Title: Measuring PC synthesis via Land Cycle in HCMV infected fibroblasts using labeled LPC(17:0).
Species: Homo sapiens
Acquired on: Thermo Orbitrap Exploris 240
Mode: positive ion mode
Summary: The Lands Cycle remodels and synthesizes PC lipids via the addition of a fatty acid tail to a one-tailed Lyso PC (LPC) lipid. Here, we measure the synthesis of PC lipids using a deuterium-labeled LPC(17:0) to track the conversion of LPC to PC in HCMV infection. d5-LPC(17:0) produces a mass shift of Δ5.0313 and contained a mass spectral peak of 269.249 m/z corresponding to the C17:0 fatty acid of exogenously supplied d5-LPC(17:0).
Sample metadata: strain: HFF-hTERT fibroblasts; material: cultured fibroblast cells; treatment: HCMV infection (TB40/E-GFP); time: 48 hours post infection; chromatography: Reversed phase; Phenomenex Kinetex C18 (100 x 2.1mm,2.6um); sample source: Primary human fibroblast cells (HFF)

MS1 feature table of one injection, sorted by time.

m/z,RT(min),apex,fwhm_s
564.4022,5.85,5.5e4,7
519.4883,5.87,4.1e5,4
298.3103,5.87,7.3e4,6
288.9219,5.87,7.0e4,19
807.5502,5.87,6.2e4,10
1169.7140,5.88,5.0e5,3
429.2400,5.88,4.8e5,6
798.5867,5.88,4.6e5,4
490.3889,5.88,4.4e5,6
435.3216,5.88,3.3e5,6
1191.6966,5.88,2.0e5,4
261.1484,5.88,1.5e5,7
537.1915,5.88,9.0e4,4
758.5320,5.88,8.4e4,8
481.2535,5.88,6.1e4,7
422.3264,5.88,6.0e4,8
402.2083,5.88,5.3e4,14
262.1518,5.88,5.3e4,5
464.3733,5.90,4.7e5,6
722.5324,5.90,2.1e5,10
266.2841,5.90,1.9e5,12
815.6012,5.90,8.6e4,5
474.3787,5.90,7.0e4,10
259.1902,5.90,5.8e4,10
788.5424,5.90,5.4e4,5
836.5411,5.90,5.2e4,7
1356.7997,5.91,6.3e5,4
371.3155,5.91,6.2e5,6
1378.7817,5.91,4.2e5,4
1373.8271,5.91,2.2e5,4
425.3235,5.91,1.8e5,5
393.2974,5.91,1.4e5,5
420.3681,5.91,1.1e5,5
504.4620,5.91,1.1e5,5
383.3308,5.91,1.0e5,4
814.6025,5.91,8.2e4,4
423.3234,5.91,6.0e4,4
367.3182,5.92,6.3e5,4
401.3414,5.92,3.3e5,5
476.3944,5.92,2.4e5,10
472.4357,5.92,2.3e5,5
700.8846,5.92,2.2e5,4
443.2898,5.92,8.2e4,8
814.5582,5.92,7.1e4,16
816.5738,5.92,6.4e4,12
502.4618,5.92,5.3e4,3
819.5580,5.92,5.2e4,4
776.2313,5.94,5.5e5,4
571.3967,5.94,4.2e5,4
345.3362,5.94,2.6e5,4
533.5039,5.94,2.0e5,4
369.3515,5.94,1.5e5,6
566.4413,5.94,1.3e5,4
757.5944,5.94,9.1e4,3
674.5042,5.94,6.7e4,26
795.6657,5.94,6.2e4,5
579.3496,5.95,1.1e5,3
1224.6838,5.95,8.8e4,3
700.2518,5.95,5.8e4,12
1197.6833,5.96,5.2e5,4
599.3457,5.96,2.8e5,3
1201.6982,5.96,1.9e5,3
700.5716,5.96,1.6e5,3
610.3366,5.96,1.5e5,3
1191.6670,5.96,1.5e5,3
1179.7161,5.96,1.4e5,3
762.5638,5.96,1.2e5,10
350.3417,5.96,1.2e5,5
642.2102,5.96,1.2e5,4
1219.7113,5.96,1.2e5,3
520.5088,5.96,1.0e5,3
992.7380,5.96,1.0e5,4
862.6235,5.96,9.8e4,3
1135.7096,5.96,9.6e4,4
607.3281,5.96,8.8e4,3
760.6074,5.96,7.2e4,7
588.3548,5.96,6.7e4,3
1225.7415,5.96,5.2e4,4
587.5071,5.98,9.3e4,7
889.4974,6.01,4.8e5,5
911.4791,6.01,1.9e5,5
967.6315,6.01,1.8e5,4
867.5152,6.01,1.7e5,4
385.2737,6.01,1.5e5,6
996.6450,6.01,1.4e5,4
962.6760,6.01,1.4e5,5
853.7073,6.01,1.3e5,3
387.3469,6.01,1.2e5,4
647.5118,6.01,1.0e5,6
465.3548,6.01,8.1e4,19
489.3127,6.02,3.2e5,16
409.3287,6.02,2.6e5,5
748.5483,6.02,1.9e5,51
369.3363,6.02,1.6e5,3
849.5048,6.02,7.7e4,7
519.4882,6.02,5.9e4,4
697.6573,6.03,3.0e5,3
750.5996,6.03,2.7e5,4
621.6288,6.03,2.5e5,5
425.4463,6.03,1.7e5,4
282.2791,6.03,1.4e5,6
594.6008,6.03,1.4e5,4
323.2255,6.03,1.2e5,6
329.2427,6.03,1.1e5,4
254.2478,6.03,1.0e5,5
666.6500,6.03,1.0e5,3
678.5061,6.03,9.2e4,14
762.5270,6.03,6.8e4,7
303.3045,6.05,5.0e5,4
1156.7379,6.05,2.8e5,3
376.2975,6.05,2.4e5,5
790.5584,6.05,2.3e5,30
593.5976,6.05,2.2e5,5
1178.7202,6.05,2.0e5,3
459.2004,6.05,1.4e5,5
760.5478,6.05,1.2e5,6
397.4152,6.05,1.2e5,5
383.2832,6.05,1.1e5,7
546.4879,6.05,1.0e5,13
699.2548,6.05,9.2e4,29
212.2009,6.05,9.0e4,3
296.2946,6.05,8.6e4,4
527.1877,6.05,8.2e4,7
865.4977,6.05,7.6e4,5
226.2165,6.05,6.9e4,4
240.2322,6.05,6.5e4,3
878.7791,6.06,4.8e5,4
836.5419,6.06,1.5e5,7
860.5417,6.06,1.2e5,7
792.5740,6.06,1.1e5,6
911.7493,6.06,9.4e4,4
900.7609,6.06,9.1e4,4
391.2131,6.06,7.9e4,7
367.3359,6.06,5.9e4,5
784.5476,6.06,5.4e4,22
579.4017,6.07,5.6e5,6
425.3624,6.07,3.9e5,9
886.5578,6.07,2.3e5,8
891.5126,6.07,1.7e5,4
585.4832,6.07,1.6e5,4
541.4460,6.07,1.3e5,7
425.3390,6.07,1.3e5,6
953.7036,6.07,1.2e5,8
631.4149,6.07,1.1e5,6
363.1567,6.07,1.0e5,15
497.3815,6.07,9.2e4,39
648.4053,6.07,7.5e4,5
818.5900,6.07,7.2e4,21
433.2500,6.07,6.9e4,12
590.4332,6.07,6.8e4,16
426.3424,6.07,6.2e4,8
621.3863,6.07,6.1e4,6
906.2579,6.07,5.7e4,14
600.5195,6.09,7.0e5,6
640.5505,6.09,2.2e5,5
606.4490,6.09,1.7e5,9
1167.7351,6.09,1.3e5,3
385.3465,6.09,1.2e5,4
772.5476,6.09,9.0e4,30
1103.8656,6.09,9.0e4,3
409.1621,6.09,5.6e4,20
734.5324,6.09,5.5e4,21
673.5273,6.10,2.5e5,7
650.4752,6.10,1.7e5,9
1022.6607,6.10,1.5e5,4
1243.7523,6.10,1.2e5,3
1045.6460,6.10,9.2e4,2
1265.7335,6.10,9.1e4,3
799.5661,6.10,6.8e4,23
492.3894,6.11,1.2e5,8
719.5692,6.13,3.7e5,7
812.5420,6.13,3.1e5,5
817.4980,6.13,1.9e5,5
839.4796,6.13,1.0e5,3
769.4982,6.13,8.6e4,5
720.5169,6.13,7.2e4,13
741.5512,6.13,5.8e4,7
796.5472,6.13,5.4e4,21
764.5429,6.14,6.0e4,13
934.6386,6.17,2.1e5,6
1010.6607,6.17,9.7e4,4
514.3868,6.17,9.0e4,8
691.5379,6.17,7.0e4,5
1032.6430,6.17,6.4e4,3
338.2842,6.17,6.3e4,25
1244.7839,6.18,2.4e5,4
521.4394,6.18,1.6e5,17
273.0909,6.18,1.1e5,10
862.5577,6.18,9.4e4,10
1293.7466,6.18,9.0e4,4
1275.7359,6.18,8.5e4,3
586.4383,6.18,6.5e4,5
441.2975,6.20,3.6e5,20
774.5636,6.20,2.2e5,35
679.5978,6.20,1.2e5,7
547.5197,6.20,9.6e4,4
661.5276,6.20,9.4e4,8
340.2926,6.20,8.8e4,7
1384.8313,6.20,7.5e4,3
532.4360,6.20,6.7e4,5
865.4952,6.21,5.7e5,6
821.5319,6.21,5.2e5,5
850.2498,6.21,4.8e5,3
385.2737,6.21,2.9e5,5
599.4280,6.21,2.3e5,3
803.5212,6.21,2.0e5,7
268.2998,6.21,1.6e5,16
933.4825,6.21,1.5e5,5
549.4875,6.21,1.4e5,6
831.4986,6.21,1.3e5,5
922.6516,6.21,1.1e5,4
397.3829,6.21,8.1e4,4
826.5430,6.21,7.4e4,5
869.5093,6.21,6.9e4,4
762.5646,6.21,6.4e4,14
809.5165,6.21,6.2e4,4
594.4728,6.21,5.9e4,4
950.4729,6.21,5.3e4,3
478.4101,6.22,1.6e5,12
226.2529,6.22,1.2e5,4
1040.6715,6.24,5.3e5,4
520.4360,6.24,4.8e5,17
341.2685,6.24,2.3e5,14
791.5619,6.24,8.6e4,12
1181.7508,6.25,4.9e5,4
1203.7329,6.25,3.2e5,3
503.4136,6.25,2.9e5,14
1062.6535,6.25,2.9e5,4
795.5137,6.25,1.3e5,6
357.2999,6.25,1.1e5,4
442.3008,6.25,9.8e4,18
1225.7157,6.25,7.0e4,3
507.3655,6.27,4.1e5,14
676.4908,6.27,1.8e5,14
814.5587,6.27,1.2e5,9
721.5852,6.27,1.0e5,7
540.4025,6.27,5.3e4,11
717.5536,6.28,2.7e5,8
800.5795,6.28,1.3e5,24
716.2288,6.28,1.2e5,5
736.5483,6.28,9.2e4,8
492.3894,6.28,6.6e4,5
905.5140,6.29,2.7e5,4
575.5032,6.29,2.5e5,7
852.5584,6.29,1.9e5,7
664.4910,6.29,1.3e5,10
879.4956,6.29,1.1e5,7
846.5333,6.29,1.1e5,3
883.5326,6.29,9.2e4,3
746.5325,6.29,8.3e4,54
724.5484,6.29,7.6e4,6
581.4538,6.29,5.8e4,6
900.5583,6.31,3.0e5,5
864.5736,6.31,2.6e5,5
857.5136,6.31,2.2e5,7
623.5031,6.31,1.5e5,5
1229.7728,6.31,1.3e5,4
1251.7544,6.31,1.0e5,4
835.5321,6.31,8.8e4,7
891.5110,6.31,8.7e4,6
927.4953,6.31,8.3e4,6
687.5430,6.31,7.5e4,7
504.4257,6.32,2.1e5,7
804.6110,6.32,1.4e5,12
718.5572,6.32,9.0e4,8
971.4830,6.32,6.6e4,3
782.5684,6.32,5.6e4,12
599.5033,6.33,6.4e5,4
1090.6664,6.33,4.2e5,4
859.5322,6.33,4.0e5,4
721.6447,6.33,3.2e5,10
903.4952,6.33,2.4e5,5
1104.6178,6.33,1.5e5,3
508.3688,6.33,1.5e5,14
1089.6697,6.33,1.1e5,2
520.5088,6.33,9.1e4,3
544.4571,6.33,7.8e4,14
365.3048,6.33,6.0e4,7
771.5137,6.35,3.6e5,4
1006.6655,6.35,2.6e5,4
1072.6553,6.35,2.5e5,4
1114.6470,6.35,1.8e5,4
766.5586,6.35,1.6e5,5
869.5292,6.35,1.6e5,8
1041.7029,6.35,1.5e5,3
749.5320,6.35,1.5e5,5
1062.6325,6.35,1.4e5,3
1108.6295,6.35,1.2e5,3
1131.6368,6.35,1.0e5,3
793.4958,6.35,9.9e4,5
252.2685,6.35,8.4e4,3
1134.6731,6.35,8.3e4,3
534.4517,6.35,7.8e4,13
680.5222,6.35,7.6e4,7
471.4044,6.35,7.2e4,18
1176.6159,6.35,6.6e4,3
1071.6590,6.35,5.8e4,3
683.3186,6.35,5.2e4,19
395.3495,6.36,1.9e5,3
313.2736,6.36,1.1e5,6
433.3312,6.36,1.0e5,16
765.5120,6.36,9.6e4,7
523.3395,6.36,6.0e4,13
786.5636,6.36,5.7e4,31
566.4542,6.36,5.5e4,16
660.4968,6.36,5.5e4,10
493.3864,6.36,5.5e4,11
697.5249,6.37,7.0e5,7
926.5737,6.37,3.5e5,5
931.5298,6.37,2.0e5,4
816.5742,6.37,1.4e5,7
722.6482,6.37,1.3e5,12
649.5186,6.37,1.2e5,5
878.6184,6.37,1.1e5,3
710.5116,6.37,5.2e4,10
705.5533,6.39,7.2e4,6
440.3581,6.39,5.9e4,29
1059.4703,6.39,5.7e4,4
455.3133,6.39,5.2e4,22
929.5110,6.40,6.4e5,4
997.4991,6.40,1.4e5,6
986.6676,6.40,1.1e5,4
362.3393,6.42,8.3e4,4
1014.4897,6.42,8.2e4,5
991.4813,6.42,7.9e4,3
933.5250,6.42,6.6e4,8
421.3651,6.43,1.6e5,4
494.4048,6.43,9.5e4,6
775.5476,6.44,5.1e5,5
819.5114,6.44,4.1e5,6
757.5369,6.44,1.7e5,7
578.4989,6.44,1.3e5,5
608.4648,6.44,1.2e5,12
273.0909,6.44,1.2e5,4
887.4982,6.44,1.1e5,6
876.6672,6.44,8.5e4,4
274.2740,6.44,8.1e4,100
437.3602,6.44,7.1e4,4
720.5379,6.44,5.8e4,4
210.1206,6.44,5.8e4,20
750.5639,6.46,2.5e5,23
845.5292,6.46,1.9e5,9
734.4963,6.46,1.0e5,16
867.5109,6.46,7.8e4,9
589.5189,6.46,7.5e4,6
841.5772,6.47,1.4e5,14
551.5034,6.47,1.2e5,5
634.4803,6.47,1.2e5,12
833.5139,6.47,1.1e5,4
388.3550,6.47,9.8e4,3
251.1641,6.47,9.7e4,47
871.5289,6.47,8.6e4,4
651.5345,6.47,8.5e4,6
828.5588,6.47,6.5e4,3
724.4884,6.47,6.3e4,6
1026.6922,6.48,5.6e5,4
1048.6741,6.48,3.5e5,4
700.4884,6.48,2.4e5,9
928.5896,6.48,2.4e5,5
690.5066,6.48,2.0e5,15
738.5637,6.48,1.9e5,9
933.5453,6.48,1.4e5,5
955.5273,6.48,7.8e4,4
467.4935,6.48,7.0e4,3
866.5735,6.48,6.6e4,7
911.5630,6.48,6.4e4,5
843.5926,6.48,5.8e4,7
895.5291,6.50,1.8e5,5
801.5513,6.50,1.4e5,4
844.6127,6.50,1.3e5,6
706.5382,6.50,8.6e4,8
768.4752,6.50,7.5e4,7
914.5742,6.50,6.1e4,3
435.3217,6.50,6.1e4,16
785.5117,6.50,5.5e4,7
890.5737,6.51,2.4e5,5
240.2685,6.51,2.2e5,4
791.5275,6.51,1.6e5,7
640.5871,6.51,1.2e5,6
445.3674,6.51,1.1e5,6
873.5476,6.51,1.1e5,7
952.5937,6.51,1.0e5,3
614.5225,6.51,6.2e4,5
910.6017,6.51,5.6e4,3
924.2680,6.53,3.8e5,3
463.3782,6.53,2.2e5,5
604.5145,6.53,9.5e4,4
699.5407,6.53,8.2e4,7
788.6157,6.53,6.5e4,26
825.5823,6.53,6.3e4,18
480.4045,6.53,5.6e4,3
781.4986,6.53,5.3e4,6
1255.7884,6.54,1.9e5,4
1277.7706,6.54,1.4e5,3
1038.6921,6.54,1.4e5,3
536.5036,6.54,1.4e5,5
520.4207,6.54,1.2e5,5
1060.6739,6.54,1.2e5,3
866.5893,6.54,1.0e5,5
806.5534,6.54,9.0e4,16
